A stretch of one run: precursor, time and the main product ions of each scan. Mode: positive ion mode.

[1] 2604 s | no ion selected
734.73 55
735.09 55
735.43 40
735.70 31
735.89 28
760.96 100
761.60 60
762.03 57
786.68 62
787.06 62
787.37 57
787.70 35
787.90 28
788.17 32

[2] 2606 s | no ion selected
734.48 35
734.71 41
735.07 47
760.42 56
760.53 74
760.96 100
761.46 77
761.90 52
762.20 41
786.48 46
786.87 66
787.32 62
787.73 40
788.01 30

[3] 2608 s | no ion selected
734.61 40
734.85 46
735.14 43
735.39 37
735.59 32
760.79 100
761.27 97
761.72 68
762.21 40
786.40 32
786.84 71
787.35 70
787.95 31
788.25 29

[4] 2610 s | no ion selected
735.05 53
735.86 81
760.32 47
760.55 81
760.86 92
761.21 100
761.59 59
762.02 49
786.44 46
786.82 98
787.10 95
787.39 81
787.59 58
787.79 49

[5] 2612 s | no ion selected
734.73 24
735.00 31
735.36 22
735.60 20
735.76 20
760.44 48
761.03 100
761.84 46
762.14 43
786.59 78
787.08 76
787.74 52
788.13 33
788.42 22

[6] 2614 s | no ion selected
733.40 30
760.38 43
760.67 73
760.94 84
761.26 92
761.74 81
762.26 35
786.37 49
786.79 70
787.00 100
787.30 89
787.78 78
788.32 38
812.94 38

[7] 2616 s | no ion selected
732.87 43
733.23 43
735.09 43
760.41 57
760.51 75
760.81 75
760.99 89
761.29 89
761.60 82
761.83 46
786.36 46
786.90 100
787.39 79
787.82 75

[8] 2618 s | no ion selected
734.82 25
760.44 30
760.71 45
761.01 55
761.23 62
761.66 32
786.38 32
786.80 83
787.14 100
787.33 55
787.67 50
812.53 38
813.04 32
813.43 32

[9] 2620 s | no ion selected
760.46 32
760.56 53
760.97 59
761.24 71
761.53 44
761.84 38
786.92 100
787.39 88
787.75 59
788.21 38
813.07 38
813.30 50
813.54 35
813.76 38

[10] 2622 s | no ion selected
760.77 100
760.99 95
761.21 82
761.47 73
786.52 68
786.80 68
787.07 100
787.33 100
787.64 64
787.87 68
788.23 59
812.86 68
813.11 77
813.40 95

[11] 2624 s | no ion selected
760.63 52
760.94 79
761.19 55
761.40 41
761.55 41
786.50 62
786.83 76
787.18 100
787.43 59
787.75 52
788.00 45
812.69 41
813.12 62
813.34 41

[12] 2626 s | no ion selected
732.84 54
760.57 54
761.01 79
761.36 75
761.59 71
786.47 54
786.76 100
786.98 88
787.30 88
787.55 92
787.80 50
812.60 58
813.20 54
813.40 58

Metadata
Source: Mus musculus
Mass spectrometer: ABI Sciex 4000 QTrap
Preparation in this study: Bligh and Dyer lipid extraction from 50 µg cell protein with PC and PE internal standards; reversed-phase C18 ( Acquity BEH) LC on ABI Sciex 4000 QTrap with neutral loss, precursor ion scan and MRM.
Sample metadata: method: reversed phase, PC detection; material: cultured mouse embryonic fibroblasts; chromatography: Reversed phase; Aquity BEH C18 (150 × 1.0 mm, 1.7 μm)
Study: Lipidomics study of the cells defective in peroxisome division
